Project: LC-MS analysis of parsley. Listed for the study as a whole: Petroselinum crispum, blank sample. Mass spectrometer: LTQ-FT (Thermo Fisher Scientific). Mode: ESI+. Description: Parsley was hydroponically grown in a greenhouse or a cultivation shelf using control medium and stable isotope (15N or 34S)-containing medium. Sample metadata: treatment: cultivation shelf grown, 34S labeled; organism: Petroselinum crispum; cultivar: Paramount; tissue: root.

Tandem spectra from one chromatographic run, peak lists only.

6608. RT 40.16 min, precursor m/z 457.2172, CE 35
249.089[100],411.160[11]

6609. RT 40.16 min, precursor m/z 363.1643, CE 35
345.159[100],183.004[8],201.018[5]

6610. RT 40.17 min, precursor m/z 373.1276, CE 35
355.269[100],343.143[80],219.126[20],325.287[11],313.039[10],323.173[6],299.234[5],329.285[5],300.230[5],363.750[5],312.321[5],311.094[4]

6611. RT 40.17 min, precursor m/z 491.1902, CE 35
472.462[100],473.355[92],162.988[49],310.907[45],323.233[41],359.410[36],341.364[34],414.016[33],455.323[29],262.193[28],445.433[24],286.259[21],329.319[19],315.092[19]

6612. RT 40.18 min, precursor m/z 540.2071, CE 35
522.252[100],373.088[88],505.044[37],504.287[36],382.135[30],452.308[27],355.254[26],378.173[23],521.593[21],435.001[18],496.508[17],342.993[14],333.292[14],417.200[13]

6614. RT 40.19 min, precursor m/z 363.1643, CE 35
345.125[100],183.034[10],200.971[6]

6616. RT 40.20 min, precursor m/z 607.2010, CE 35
589.158[100],588.339[80],410.909[63],393.063[53],392.244[36],491.348[28],408.910[28],473.431[27],562.424[19],230.952[17],597.450[14],441.409[14],563.525[14],391.127[13]

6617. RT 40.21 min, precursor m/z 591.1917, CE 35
415.316[100],572.451[90],573.320[75],308.227[58],571.518[21],526.168[16],510.385[15],312.978[14],545.654[14],392.372[13],383.921[13],283.209[13],484.573[13],547.419[13]

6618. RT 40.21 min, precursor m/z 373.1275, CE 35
355.332[100],343.223[43],336.943[15],219.056[15],300.308[10],313.160[10],364.796[10],325.229[7],308.071[7],258.187[6],309.189[5],327.182[4]

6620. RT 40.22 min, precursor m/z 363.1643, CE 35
345.124[100],182.930[10],200.980[5]

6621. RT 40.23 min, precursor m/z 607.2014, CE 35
410.789[100],589.270[86],392.301[76],588.355[71],393.020[64],408.930[45],491.357[40],473.275[36],231.028[30],562.432[28],590.322[23],248.931[21],426.382[20],427.120[19]

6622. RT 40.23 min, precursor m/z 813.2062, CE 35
681.274[100],433.217[88],271.078[72],519.181[16],595.276[12],651.134[9],727.321[9],637.143[8]
